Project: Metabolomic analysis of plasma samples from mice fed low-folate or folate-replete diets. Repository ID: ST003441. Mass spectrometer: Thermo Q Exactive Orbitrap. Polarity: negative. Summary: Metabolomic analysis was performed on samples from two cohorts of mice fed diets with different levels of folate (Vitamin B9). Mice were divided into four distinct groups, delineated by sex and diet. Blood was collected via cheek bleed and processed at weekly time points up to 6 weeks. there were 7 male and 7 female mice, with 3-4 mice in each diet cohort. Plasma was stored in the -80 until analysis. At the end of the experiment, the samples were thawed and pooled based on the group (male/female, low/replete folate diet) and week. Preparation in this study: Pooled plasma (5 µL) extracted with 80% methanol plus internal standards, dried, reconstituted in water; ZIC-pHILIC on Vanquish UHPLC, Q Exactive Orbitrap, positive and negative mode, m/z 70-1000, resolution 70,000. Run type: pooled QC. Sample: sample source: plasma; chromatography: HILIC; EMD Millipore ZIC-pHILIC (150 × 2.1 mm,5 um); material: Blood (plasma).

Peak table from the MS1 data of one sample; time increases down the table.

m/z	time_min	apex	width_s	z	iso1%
146.046	5.90	7.7e4	13	-	-
250.145	5.90	6.6e4	6	-	-
220.937	5.92	5.6e4	27	-	-
305.764	5.92	4.5e4	13	-	-
74.994	5.92	3.9e4	8	-	-
280.903	5.94	6.6e4	22	-	-
253.218	5.94	5.9e4	53	-	-
248.060	5.94	5.9e4	22	-	-
184.098	5.94	5.2e4	11	-	-
143.072	5.94	5.1e4	30	-	-
158.127	5.94	4.7e4	51	-	-
296.763	5.96	2.1e5	80	-	-
73.030	5.96	1.9e5	17	-	-
247.063	5.96	6.9e4	8	-	-
868.574	5.96	5.9e4	28	-	-
169.087	5.96	4.9e4	116	-	-
827.075	5.96	3.8e4	8	-	-
203.869	5.97	1.6e5	149	-	-
251.032	5.97	6.7e4	8	-	-
444.199	5.97	5.3e4	14	-	-
248.820	5.97	5.2e4	11	-	-
282.252	5.97	3.8e4	33	-	-
146.966	5.99	4.4e5	8	-	-
194.046	5.99	1.8e5	21	-	-
273.077	5.99	1.4e5	11	-	-
186.906	5.99	7.5e4	8	-	-
159.887	6.01	1.8e5	15	-	-
215.065	6.01	9.3e4	9	-	-
161.885	6.01	8.5e4	13	-	-
152.919	6.01	6.2e4	14	-	-
250.818	6.01	6.2e4	9	-	-
339.928	6.01	5.2e4	8	-	-
209.949	6.01	5.2e4	7	-	-
239.854	6.01	4.0e4	6	-	-
235.954	6.03	3.1e5	14	-	-
313.931	6.03	2.3e5	14	-	-
150.921	6.03	1.2e5	16	-	-
269.126	6.05	1.4e5	19	-	-
352.052	6.05	6.9e4	8	-	-
170.119	6.05	4.8e4	82	-	-
263.078	6.05	4.2e4	18	-	-
156.103	6.05	3.7e4	51	-	-
314.931	6.05	3.6e4	9	-	-
152.003	6.09	4.0e5	16	-	-
330.070	6.09	9.8e4	18	-	-
130.083	6.09	8.6e4	18	-	-
131.085	6.09	5.6e4	15	-	-
132.092	6.09	5.6e4	16	-	-
106.041	6.09	3.6e4	66	-	-
122.073	6.11	1.0e5	22	-	-
235.040	6.11	4.9e4	15	-	-
283.164	6.11	4.8e4	12	-	-
128.072	6.11	3.6e4	35	-	-
136.101	6.13	1.2e5	15	-	-
130.082	6.13	9.6e4	16	-	-
130.092	6.13	8.3e4	15	-	-
181.037	6.13	6.3e4	15	-	-
157.013	6.13	5.8e4	14	-	-
205.160	6.13	5.4e4	79	-	-
219.078	6.13	4.5e4	12	-	-
311.070	6.13	4.5e4	11	-	-
130.048	6.13	4.5e4	13	-	-
304.053	6.15	1.8e5	7	-	-
198.865	6.15	1.5e5	216	-	-
130.093	6.15	1.1e5	14	-	-
178.072	6.15	1.1e5	14	-	-
130.081	6.15	8.1e4	14	-	-
116.035	6.17	1.6e5	16	-	-
166.062	6.17	8.2e4	13	-	-
239.060	6.17	5.6e4	35	-	-
211.098	6.17	4.7e4	35	-	-
448.029	6.17	4.6e4	22	-	-
351.057	6.17	3.6e4	13	-	-
116.072	6.19	3.5e5	14	-	-
478.162	6.19	1.8e5	16	1	18
449.025	6.19	1.8e5	19	1	23
173.009	6.19	1.4e5	18	-	-
406.135	6.19	1.2e5	9	-	-
268.071	6.19	9.4e4	16	-	-
535.155	6.19	9.0e4	13	-	-
329.049	6.19	7.2e4	13	-	-
238.128	6.19	7.2e4	132	-	-
340.028	6.19	5.3e4	8	-	-
343.064	6.19	5.3e4	9	-	-
155.947	6.19	4.9e4	13	-	-
456.117	6.19	4.6e4	13	-	-
305.030	6.19	4.5e4	14	-	-
384.153	6.19	4.3e4	7	-	-
130.127	6.19	4.2e4	16	-	-
130.094	6.19	3.9e4	14	-	-
289.056	6.21	3.8e5	15	1	12
154.062	6.21	9.5e4	15	-	-
557.138	6.21	7.0e4	13	-	-
206.972	6.21	4.2e4	14	-	-
243.135	6.21	3.7e4	28	-	-
169.018	6.23	1.1e5	12	-	-
160.062	6.23	1.0e5	15	-	-
527.002	6.23	4.5e4	15	-	-
134.049	6.25	2.6e5	5	-	-
144.067	6.25	9.9e4	15	-	-
